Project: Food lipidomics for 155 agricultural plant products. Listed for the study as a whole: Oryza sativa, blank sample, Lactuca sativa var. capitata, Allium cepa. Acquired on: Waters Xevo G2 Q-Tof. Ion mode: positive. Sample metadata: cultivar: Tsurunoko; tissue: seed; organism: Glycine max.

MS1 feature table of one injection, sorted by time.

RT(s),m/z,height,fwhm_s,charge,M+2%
833,391.290,6.3e2,2,-,-
833,237.112,6.1e2,2,-,-
833,251.123,8.2e2,1,-,-
833,227.201,6.9e2,7,-,-
834,179.108,9.6e2,4,-,-
834,213.106,7.5e2,4,-,-
834,187.098,8.0e2,1,-,-
834,134.120,7.2e2,2,-,-
834,151.099,5.5e2,6,-,-
834,228.197,1.5e3,14,-,-
834,188.959,1.5e3,24,-,-
834,155.109,1.4e3,3,-,-
834,269.135,9.6e2,4,-,-
834,241.104,9.4e2,2,-,-
834,197.156,8.0e2,5,-,-
834,173.078,5.9e2,2,-,-
834,190.960,1.1e3,1,-,-
834,316.174,6.8e2,2,-,-
835,227.130,2.2e3,3,-,-
835,239.130,1.0e3,2,-,-
835,269.175,8.3e2,2,-,-
835,274.162,7.8e2,2,-,-
835,103.953,7.6e2,3,-,-
835,223.137,6.9e2,1,-,-
835,272.194,6.2e2,2,-,-
835,181.087,5.4e2,10,-,-
835,197.117,1.0e3,5,-,-
835,185.119,9.6e2,4,-,-
835,195.139,7.1e2,4,-,-
835,157.091,7.0e2,2,-,-
835,171.103,1.5e3,2,-,-
835,213.112,1.2e3,13,-,-
835,300.178,9.7e2,2,-,-
835,304.178,5.6e2,1,-,-
835,193.123,9.3e2,7,-,-
835,288.182,8.4e2,3,-,-
835,255.123,8.3e2,2,-,-
835,279.161,7.1e2,2,-,-
835,318.184,6.1e2,4,-,-
835,185.076,6.0e2,3,-,-
835,139.114,5.6e2,1,-,-
836,251.183,6.6e2,3,-,-
836,262.163,1.0e3,1,-,-
836,255.158,8.6e2,3,-,-
836,285.167,6.3e2,11,-,-
836,111.083,5.9e2,2,-,-
836,105.953,5.6e2,3,-,-
836,212.135,7.8e2,2,-,-
836,283.152,6.1e2,7,-,-
836,134.117,5.8e2,4,-,-
836,255.195,5.8e2,2,-,-
836,239.166,5.4e2,2,-,-
837,255.155,7.1e2,2,-,-
837,187.096,5.8e2,4,-,-
837,181.084,5.4e2,5,-,-
837,229.105,6.0e2,1,-,-
837,251.188,5.8e2,4,-,-
837,195.105,7.5e2,4,-,-
837,267.156,6.9e2,3,-,-
837,260.151,1.5e3,9,-,-
837,171.098,1.3e3,2,-,-
837,253.143,1.0e3,3,-,-
837,391.284,6.0e2,4,-,-
838,241.142,7.6e2,13,-,-
838,173.082,6.2e2,2,-,-
838,239.158,5.9e2,2,-,-
838,179.108,5.8e2,4,-,-
838,197.121,6.4e2,2,-,-
838,213.150,6.4e2,3,-,-
838,255.125,5.9e2,2,-,-
838,183.103,2.0e3,15,-,-
838,256.157,5.8e2,2,-,-
838,155.105,1.3e3,3,1,-
838,288.183,8.3e2,3,-,-
838,229.142,8.2e2,2,-,-
838,113.062,6.5e2,3,-,-
839,318.193,6.2e2,2,-,-
839,127.075,5.8e2,6,-,-
839,237.150,5.4e2,4,-,-
839,169.089,1.9e3,3,-,-
839,248.157,8.0e2,2,-,-
839,181.076,8.6e2,2,-,-
839,115.077,8.5e2,8,-,-
839,211.098,8.4e2,9,-,-
839,209.116,8.0e2,6,-,-
839,239.126,7.1e2,4,-,-
839,199.095,5.7e2,6,-,-
839,157.088,1.2e3,3,-,-
839,245.140,8.9e2,2,-,-
839,225.152,6.5e2,3,-,-
839,203.093,5.6e2,1,-,-
839,165.091,5.5e2,6,-,-
840,253.146,1.1e3,1,-,-
840,391.291,8.7e2,2,-,-
840,187.101,6.0e2,1,-,-
840,255.122,5.9e2,4,-,-
840,272.155,8.5e2,4,-,-
840,243.156,9.9e2,2,-,-
840,274.163,7.9e2,2,-,-
840,185.116,1.1e3,2,-,-
840,251.187,6.4e2,2,-,-
841,171.103,1.7e3,2,-,-
841,237.147,7.1e2,1,-,-
841,185.120,6.5e2,5,-,-
841,267.123,5.9e2,5,-,-
841,211.096,8.2e2,4,-,-
841,271.155,7.6e2,6,-,-
841,151.098,6.6e2,5,-,-
841,227.091,5.7e2,2,-,-
841,241.145,7.1e2,2,-,-
841,111.082,6.5e2,3,-,-
841,195.124,6.2e2,14,-,-
841,304.211,5.8e2,1,-,-
841,260.152,7.9e2,2,-,-
841,269.176,7.0e2,5,-,-
842,228.201,1.5e3,2,-,-
842,225.148,9.6e2,5,-,-
842,244.153,7.9e2,4,-,-
842,223.134,6.7e2,6,-,-
842,313.201,6.4e2,2,-,-
842,190.958,1.2e3,2,-,-
842,209.120,1.1e3,3,-,-
842,295.196,1.0e3,1,-,-
842,199.100,5.6e2,6,-,-
842,181.123,5.4e2,2,-,-
842,195.141,6.2e2,3,-,-
842,279.162,7.5e2,3,-,-
842,127.077,5.5e2,12,-,-
843,171.149,8.1e2,1,-,-
843,239.129,7.0e2,3,-,-
843,213.151,1.1e3,3,-,-
843,185.080,8.4e2,3,-,-
843,139.074,7.1e2,3,-,-
843,267.146,1.1e3,2,-,-
843,130.162,6.1e2,5,-,-
843,193.125,5.4e2,3,-,-
844,139.051,1.4e3,4,-,-
844,391.284,6.9e2,11,-,-
844,229.139,1.4e3,3,-,-
844,255.163,1.1e3,3,-,-
844,171.153,8.3e2,2,-,-
844,253.182,7.8e2,10,-,-
844,197.153,7.2e2,2,-,-
844,195.101,6.8e2,3,-,-
844,228.200,1.0e3,2,-,-
844,190.962,8.0e2,3,-,-
844,318.188,7.6e2,1,-,-
844,101.061,6.4e2,5,-,-
844,274.165,6.5e2,1,-,-
844,237.155,5.8e2,2,-,-
845,211.136,1.8e3,3,-,-
845,253.149,1.2e3,3,-,-
845,167.107,1.2e3,2,-,-
845,228.190,1.0e3,1,-,-
845,213.148,6.8e2,5,-,-
845,245.139,5.9e2,4,-,-
845,213.114,1.2e3,2,-,-
845,223.135,6.3e2,2,-,-
845,260.154,1.1e3,3,-,-
845,267.125,9.7e2,2,-,-
845,197.147,7.0e2,3,-,-
845,215.129,6.6e2,4,-,-
845,109.063,5.8e2,1,-,-
845,218.138,5.4e2,1,-,-
846,255.158,1.2e3,8,-,-
846,199.097,7.1e2,3,-,-
846,199.132,5.5e2,1,-,-
846,283.157,5.4e2,2,-,-
846,197.120,9.1e2,2,-,-
846,228.193,7.1e2,2,-,-
846,255.122,6.4e2,6,-,-
846,257.141,5.8e2,4,-,-
846,157.089,1.2e3,3,-,-
846,137.098,6.9e2,11,-,-
846,225.113,1.0e3,7,-,-
846,139.050,9.1e2,1,-,-
846,287.146,5.6e2,3,-,-
846,281.168,5.5e2,2,-,-
847,195.138,9.6e2,1,-,-
847,187.095,6.6e2,7,-,-
847,105.957,6.5e2,2,-,-
847,283.151,1.0e3,1,-,-
847,165.089,7.2e2,1,-,-
847,229.103,6.4e2,4,-,-
847,304.178,5.6e2,2,-,-
847,239.127,1.0e3,1,-,-
847,279.157,7.4e2,2,-,-
848,225.110,1.1e3,2,-,-
848,119.090,8.4e2,9,-,-
848,297.169,7.4e2,1,-,-
848,213.144,5.5e2,2,-,-
848,171.147,8.6e2,2,-,-
848,241.146,7.4e2,1,-,-
848,125.095,5.6e2,5,-,-
848,272.150,5.5e2,3,-,-
848,147.931,1.8e3,2,-,-
848,137.094,5.9e2,2,-,-
848,378.209,5.7e2,1,-,-
848,316.177,5.7e2,3,-,-
849,255.162,1.1e3,3,-,-
849,225.114,8.5e2,4,-,-
849,253.147,6.4e2,2,-,-
849,181.089,5.6e2,1,-,-
849,157.086,1.4e3,12,1,-
849,197.118,1.1e3,9,-,-
849,274.165,6.7e2,4,-,-
849,185.085,7.9e2,2,-,-
849,243.126,6.9e2,3,-,-
849,262.167,6.5e2,6,-,-
849,274.170,7.6e2,2,-,-
850,211.099,8.9e2,3,-,-
850,185.119,8.6e2,5,-,-
850,251.191,6.3e2,3,-,-
850,123.082,1.5e3,10,-,-
850,245.141,8.8e2,3,-,-
850,237.144,6.0e2,3,-,-
850,182.193,5.6e2,5,-,-
850,228.197,1.2e3,7,-,-
850,288.182,8.4e2,7,-,-
850,193.121,7.2e2,1,-,-
850,251.161,5.8e2,1,-,-
850,211.137,1.8e3,3,-,-
850,155.108,1.5e3,16,1,-
850,223.135,8.6e2,4,-,-
850,269.140,7.7e2,5,-,-
850,151.113,7.0e2,1,-,-
850,257.137,6.3e2,7,-,-
851,241.107,7.2e2,2,-,-
851,251.132,5.4e2,3,-,-
851,139.048,8.6e2,2,-,-
851,237.189,6.5e2,2,-,-
851,225.148,5.9e2,5,-,-
851,111.080,5.5e2,2,-,-
851,211.096,1.0e3,7,-,-
851,255.120,6.5e2,3,-,-
851,167.107,1.2e3,10,-,-
851,190.957,1.2e3,17,-,-
851,251.164,7.9e2,2,-,-
851,221.120,5.6e2,3,-,-
852,239.130,1.3e3,6,-,-
852,181.124,6.7e2,10,-,-
852,139.116,6.1e2,3,-,-
852,302.200,5.7e2,6,-,-
852,271.154,8.8e2,4,-,-
852,276.181,5.8e2,2,-,-
852,185.115,1.1e3,2,-,-
852,255.160,8.1e2,1,-,-
852,246.176,6.9e2,2,-,-
852,213.150,8.0e2,14,-,-
852,274.160,7.2e2,2,-,-
852,197.154,5.5e2,5,-,-
853,157.088,1.3e3,3,-,-
853,237.149,8.5e2,3,-,-
853,283.158,7.1e2,3,-,-
853,187.099,6.8e2,5,-,-
853,139.051,1.1e3,4,-,-
853,279.161,9.0e2,5,-,-
853,251.129,6.6e2,7,-,-
853,195.103,6.4e2,3,-,-
853,227.203,5.6e2,6,-,-
854,255.156,1.3e3,3,-,-
854,171.099,7.1e2,3,-,-
854,218.139,6.5e2,2,-,-
854,215.126,6.8e2,2,-,-
854,115.081,6.8e2,2,-,-
854,165.091,6.2e2,6,-,-
854,123.079,1.0e3,6,-,-
854,228.194,1.4e3,5,-,-
854,311.181,8.2e2,3,-,-
854,153.092,7.8e2,10,-,-
854,203.133,6.6e2,1,-,-
854,199.096,6.3e2,8,-,-
855,251.186,9.7e2,3,-,-
855,171.145,8.4e2,3,-,-
855,251.164,6.3e2,3,-,-
855,183.138,9.8e2,2,-,-
855,211.090,8.8e2,2,-,-
855,244.153,7.6e2,2,-,-
855,171.103,1.0e3,2,-,-
855,115.071,8.2e2,1,-,-
855,269.138,8.0e2,4,-,-
855,211.134,2.2e3,34,1,-
855,119.091,7.6e2,1,-,-
855,139.054,7.2e2,3,-,-
855,155.104,6.4e2,2,-,-
856,239.126,9.8e2,4,-,-
856,213.116,9.7e2,5,-,-
856,227.198,7.7e2,2,-,-
856,229.101,6.4e2,2,-,-
856,151.096,6.1e2,7,-,-
856,225.145,5.7e2,6,-,-
856,127.077,6.9e2,3,-,-
856,199.132,6.4e2,1,-,-
856,188.959,1.4e3,14,-,-
856,251.182,5.9e2,3,-,-
857,391.285,6.5e2,3,-,-
857,227.130,2.3e3,4,-,-
857,255.161,1.2e3,4,-,-
857,213.112,1.1e3,5,-,-
857,269.174,1.0e3,2,-,-
857,267.154,8.2e2,7,-,-
857,119.091,6.8e2,3,-,-
857,225.150,6.7e2,3,-,-
857,141.091,1.4e3,3,-,-
857,183.142,7.4e2,1,-,-
857,195.135,6.4e2,2,-,-
858,260.149,1.3e3,19,-,-
858,188.951,1.3e3,4,-,-
858,139.049,9.7e2,3,-,-
858,318.192,6.7e2,2,-,-
858,179.107,6.5e2,3,-,-
858,272.150,6.4e2,3,-,-
858,253.183,6.2e2,2,-,-
858,194.124,5.9e2,2,-,-
858,283.158,5.6e2,3,-,-
858,183.099,1.4e3,3,-,-
858,269.137,8.0e2,4,-,-
858,245.139,1.1e3,2,-,-
858,279.157,9.7e2,4,-,-
858,211.094,6.1e2,2,-,-
858,239.132,9.5e2,3,-,-
858,274.163,6.5e2,5,-,-
858,256.156,5.8e2,3,-,-
859,251.187,9.4e2,3,-,-
859,167.108,8.6e2,4,-,-
859,225.111,7.5e2,11,-,-
859,137.095,1.2e3,2,-,-
859,244.154,1.1e3,3,-,-
859,197.154,6.6e2,11,-,-
859,237.148,6.3e2,4,-,-
859,246.132,5.7e2,2,-,-
859,141.087,1.0e3,2,-,-
859,285.174,7.3e2,2,-,-
859,277.140,5.7e2,2,-,-
860,197.118,1.1e3,3,-,-
860,211.098,1.1e3,4,-,-
860,255.193,8.4e2,1,-,-
860,255.120,6.6e2,2,-,-
860,170.094,5.5e2,2,-,-
860,239.120,6.9e2,2,-,-
860,253.144,8.0e2,2,-,-
860,267.121,7.9e2,1,-,-
860,241.145,6.9e2,4,-,-
860,263.165,6.0e2,1,-,-
860,187.099,6.4e2,5,-,-
861,188.959,1.3e3,9,-,-
861,228.132,6.8e2,3,-,-
861,139.112,6.9e2,3,-,-
862,262.170,8.2e2,4,-,-
862,199.135,5.6e2,3,-,-
862,244.151,8.3e2,2,-,-
862,246.135,8.1e2,2,-,-
862,243.122,8.0e2,5,-,-
862,262.166,7.3e2,4,-,-
862,195.121,6.8e2,2,-,-
862,283.155,6.5e2,1,-,-
862,276.143,5.7e2,2,-,-
862,195.138,1.1e3,5,-,-
862,253.141,9.0e2,4,-,-
862,288.183,8.7e2,5,-,-
862,211.093,7.9e2,2,-,-
862,149.024,7.4e2,7,-,-
862,181.120,6.5e2,4,-,-
863,129.102,8.2e2,6,-,-
863,151.097,6.1e2,3,-,-
863,239.129,8.8e2,5,-,-
863,241.143,8.1e2,4,-,-
863,111.080,7.1e2,3,-,-
863,165.091,6.8e2,4,-,-
863,271.151,6.6e2,3,-,-
863,248.149,6.5e2,1,-,-
863,243.160,5.5e2,3,-,-
863,279.158,1.2e3,4,-,-
863,223.132,8.0e2,2,-,-
864,274.164,9.1e2,6,-,-
864,283.153,8.9e2,3,-,-
864,255.122,7.7e2,3,-,-
864,253.185,5.7e2,2,-,-
864,245.135,8.5e2,1,-,-
864,285.129,5.4e2,2,-,-
864,255.162,1.7e3,3,-,-
864,246.170,1.1e3,9,-,-
864,185.081,8.1e2,3,-,-
864,241.105,8.1e2,1,-,-
864,255.196,6.2e2,2,-,-
864,231.124,5.6e2,2,-,-
865,190.955,1.2e3,4,-,-
865,269.175,7.5e2,6,-,-
865,125.097,6.3e2,2,-,-
865,209.117,8.8e2,10,-,-
865,260.153,8.0e2,2,-,-
865,271.156,8.1e2,2,-,-
865,262.165,7.7e2,4,-,-
865,113.057,6.0e2,2,-,-
865,199.132,5.8e2,5,-,-
866,169.084,1.9e3,3,-,-
866,288.181,8.5e2,3,-,-
866,276.142,6.7e2,2,-,-
866,283.147,6.0e2,2,-,-
866,170.091,5.7e2,1,-,-
